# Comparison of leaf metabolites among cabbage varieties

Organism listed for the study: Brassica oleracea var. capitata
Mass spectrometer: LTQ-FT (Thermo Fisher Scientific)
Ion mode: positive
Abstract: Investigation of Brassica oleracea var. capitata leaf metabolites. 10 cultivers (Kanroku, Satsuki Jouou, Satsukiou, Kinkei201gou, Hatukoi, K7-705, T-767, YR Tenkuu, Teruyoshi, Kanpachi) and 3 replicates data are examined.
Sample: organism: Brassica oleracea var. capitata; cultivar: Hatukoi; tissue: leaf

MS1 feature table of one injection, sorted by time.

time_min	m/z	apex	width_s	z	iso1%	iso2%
13.76	325.137	1.1e5	9	1	13	-
13.76	325.132	7.0e4	7	1	9	-
14.48	506.186	1.0e5	11	1	15	-
14.57	482.089	1.2e5	12	1	8	-
14.57	385.106	7.6e4	12	-	-	-
14.63	235.180	1.9e5	51	-	-	-
14.66	207.112	3.8e5	7	1	15	-
14.66	166.086	2.5e5	12	-	-	-
14.72	207.113	4.4e5	8	1	12	-
14.72	630.141	9.4e4	15	1	20	-
14.79	660.114	7.9e4	5	-	-	-
14.79	659.913	7.7e4	5	-	-	-
14.82	482.089	2.5e5	12	1	16	-
14.82	385.106	1.4e5	9	1	23	-
15.04	235.180	2.1e5	42	1	22	-
15.10	220.118	9.1e4	9	-	-	-
15.23	354.078	3.2e5	12	1	9	10
15.89	235.180	2.3e5	45	-	-	-
16.12	392.148	1.7e5	12	1	18	-
16.39	380.032	1.1e5	146	1	21	12
16.48	235.180	2.6e5	24	-	-	-
16.62	355.102	6.1e5	10	1	19	-
16.62	355.099	1.0e5	12	1	15	-
16.62	355.094	8.0e4	10	1	16	-
16.65	235.180	2.4e5	27	-	-	-
16.87	380.032	1.1e5	29	1	20	-
17.08	378.035	3.7e5	620	-	-	-
17.11	205.096	6.5e4	10	-	-	-
17.14	653.158	4.3e5	9	1	27	8
17.14	205.097	2.6e5	10	1	10	-
17.14	670.184	1.3e5	12	1	26	-
17.14	246.124	1.3e5	7	1	11	-
17.14	857.248	6.7e4	7	-	-	-
17.20	466.095	8.2e5	14	1	16	12
17.20	369.111	5.9e5	14	1	18	4
17.20	817.173	2.4e5	9	1	29	12
17.20	483.121	2.2e5	14	1	22	10
17.20	449.068	1.2e5	14	1	15	-
17.20	914.156	1.1e5	9	1	31	-
17.20	931.183	1.1e5	12	1	32	-
17.20	369.108	1.1e5	17	-	-	-
17.20	369.102	9.1e4	17	1	16	29
17.20	834.200	7.7e4	9	1	32	-
17.52	235.180	2.5e5	20	1	2	-
17.56	566.208	2.0e5	9	1	29	-
17.66	702.296	2.3e5	9	1	29	-
17.66	685.270	7.8e4	9	-	-	-
17.69	378.035	4.0e5	82	-	-	-
18.18	235.180	2.7e5	39	1	18	-
18.21	386.050	1.9e5	7	1	15	-
18.34	339.107	1.4e5	10	1	26	-
18.37	355.102	1.3e5	10	1	18	-
18.50	318.156	9.5e5	8	1	21	2
18.50	318.153	1.8e5	8	1	24	9
18.50	318.149	1.7e5	8	1	23	-
18.56	235.180	2.9e5	29	1	22	-
18.59	700.281	2.4e5	8	1	34	-
18.59	380.032	1.3e5	150	-	-	-
18.66	496.105	4.6e5	10	1	19	14
18.66	399.122	3.8e5	10	-	-	-
18.66	513.132	9.2e4	10	-	-	-
18.94	235.180	2.8e5	13	-	-	-
19.03	613.126	1.2e5	9	-	-	-
19.09	633.202	8.9e4	8	-	-	-
19.12	332.171	1.5e5	8	-	-	-
19.18	663.213	8.9e4	9	-	-	-
19.18	904.308	6.4e4	8	-	-	-
19.33	235.180	2.8e5	24	1	20	-
19.33	404.155	2.7e5	10	1	20	-
19.33	790.276	9.8e4	8	1	36	-
19.36	556.105	4.0e5	10	1	21	7
19.43	374.144	1.1e5	9	-	-	-
19.61	235.180	3.0e5	16	-	-	-
19.61	377.041	8.5e4	499	-	-	-
19.83	235.180	3.0e5	13	1	23	-
19.83	379.038	6.6e4	242	-	-	-
20.21	236.184	7.1e4	13	-	-	-
20.43	772.266	7.9e4	9	1	34	-
20.46	235.180	3.1e5	28	-	-	-
20.46	341.134	1.0e5	11	-	-	-
20.50	251.085	8.7e4	9	-	-	-
20.68	235.180	3.2e5	28	-	-	-
20.78	236.184	6.7e4	35	-	-	-
21.05	437.148	8.8e4	11	-	-	-
21.15	869.271	7.1e4	10	1	35	-
21.18	235.180	3.2e5	15	-	-	-
21.83	236.184	7.4e4	105	-	-	-
22.74	496.132	2.0e5	10	-	-	-
22.74	236.184	7.1e4	31	-	-	-
22.95	323.123	2.0e5	12	1	21	-
22.95	306.097	1.4e5	12	-	-	-
22.95	628.213	6.4e4	12	1	23	-
23.16	380.032	1.4e5	253	1	20	-
23.22	236.184	7.4e4	47	-	-	-
23.30	531.170	7.9e5	10	1	24	3
23.33	772.266	3.9e5	10	1	38	11
23.33	772.227	6.3e4	10	1	38	-
23.43	235.180	3.5e5	157	-	-	-
23.65	501.160	1.4e5	9	1	27	-
23.65	742.255	9.6e4	11	1	33	-
23.86	236.184	7.2e4	35	-	-	-
24.28	236.184	7.4e4	31	-	-	-
24.32	469.353	6.6e4	92	-	-	-
24.49	810.415	2.3e5	1759	-	-	-
24.98	236.184	7.5e4	54	-	-	-
25.07	235.180	3.4e5	27	1	22	-
25.22	737.228	6.8e5	10	1	42	11
25.22	978.323	1.7e5	12	1	51	18
25.22	737.193	1.0e5	10	1	39	-
25.25	236.184	7.0e4	9	-	-	-
25.43	619.276	7.1e4	9	1	32	-
25.49	235.181	3.3e5	8	-	-	-
25.56	707.218	1.9e5	11	1	38	-
25.70	235.180	3.7e5	42	-	-	-
25.76	235.181	3.3e5	8	-	-	-
26.03	235.180	3.5e5	24	-	-	-
26.18	236.184	7.8e4	79	-	-	-
26.39	235.180	3.4e5	9	-	-	-
26.61	235.180	3.6e5	28	-	-	-
26.67	737.229	9.7e4	11	1	47	-
26.73	236.184	7.8e4	15	-	-	-
27.02	235.180	3.8e5	29	-	-	-
27.05	811.418	1.1e5	1161	-	-	-
27.17	469.353	6.4e4	22	1	46	-
27.44	236.184	8.3e4	42	1	9	-
27.63	235.180	3.8e5	29	-	-	-
27.83	236.184	8.4e4	49	-	-	-
28.26	235.180	3.8e5	91	-	-	-
28.50	236.184	8.8e4	28	-	-	-
29.17	469.353	6.3e4	70	-	-	-
29.24	236.184	7.4e4	11	-	-	-
29.70	235.180	3.6e5	15	-	-	-
29.73	380.032	1.7e5	376	-	-	-
29.91	236.184	8.3e4	84	-	-	-
30.09	540.946	6.5e4	307	-	-	-
30.19	810.917	2.0e5	1798	-	-	-
30.24	235.180	4.0e5	26	-	-	-
30.43	236.184	8.2e4	17	-	-	-
30.54	236.184	8.1e4	40	-	-	-
30.79	235.180	3.9e5	13	-	-	-
31.00	236.184	8.6e4	77	-	-	-
31.10	609.256	8.5e4	1467	-	-	-
31.15	235.180	4.0e5	37	-	-	-
31.28	236.184	8.2e4	10	-	-	-
31.85	235.180	4.0e5	29	1	23	-
32.01	235.180	4.0e5	12	-	-	-
32.14	610.283	1.9e5	1890	-	-	-
32.24	235.180	4.1e5	21	-	-	-
32.37	469.353	7.7e4	21	-	-	-
32.40	236.184	8.4e4	21	-	-	-
32.50	377.041	1.1e5	836	-	-	-
32.60	235.180	4.0e5	10	-	-	-
32.69	380.032	1.7e5	192	1	18	-
32.69	236.184	7.9e4	10	-	-	-
32.92	469.353	7.7e4	89	-	-	-
33.02	236.184	7.6e4	10	-	-	-
33.21	235.180	4.3e5	56	1	22	-
33.31	380.032	1.7e5	35	-	-	-
33.47	236.184	9.8e4	37	-	-	-
33.83	380.032	1.5e5	10	-	-	-
33.86	316.284	1.2e5	10	-	-	-
33.92	378.035	5.4e5	927	-	-	-
34.02	235.180	4.3e5	31	1	22	-
34.28	235.180	4.2e5	23	-	-	-
34.41	469.353	7.2e4	35	-	-	-
34.54	235.180	4.2e5	16	1	22	-
34.79	609.280	6.9e5	1933	-	-	-
34.79	235.180	4.3e5	10	-	-	-
34.79	469.353	7.1e4	56	-	-	-
34.96	236.184	9.2e4	8	-	-	-
35.08	318.300	1.2e5	7	1	19	-
35.11	235.180	4.3e5	15	-	-	-
35.21	235.180	4.5e5	8	1	22	-
35.24	378.035	5.8e5	135	1	16	30
35.69	235.180	4.2e5	17	-	-	-
35.73	469.353	7.8e4	64	-	-	-
35.79	236.184	8.5e4	8	-	-	-
35.95	694.400	6.4e4	10	1	30	-
36.05	236.184	1.1e5	40	-	-	-
36.24	235.180	4.4e5	68	1	3	-
36.31	266.233	1.0e5	8	-	-	-
36.37	378.035	5.7e5	22	-	-	-
36.37	380.032	1.8e5	34	-	-	-
36.37	540.612	1.1e5	609	-	-	-
36.40	404.206	1.0e5	6	-	-	-
36.47	266.232	2.2e5	17	1	14	-
36.47	404.206	1.6e5	7	-	-	-
36.47	387.180	1.1e5	11	1	23	-
36.47	504.259	6.6e4	12	1	30	-
36.47	249.206	6.6e4	23	1	17	-
36.63	378.035	5.9e5	58	-	-	-
36.66	253.086	6.8e6	14	1	17	1
36.66	505.164	1.5e6	11	1	39	6
36.66	294.112	8.1e4	6	-	-	-
36.68	253.084	1.8e6	14	1	11	5
36.68	253.082	1.2e6	14	1	17	3
36.68	253.089	2.3e5	14	1	13	16
36.68	254.085	1.7e5	14	1	22	-
36.79	379.038	8.8e4	13	-	-	-
36.84	236.184	9.5e4	11	-	-	-
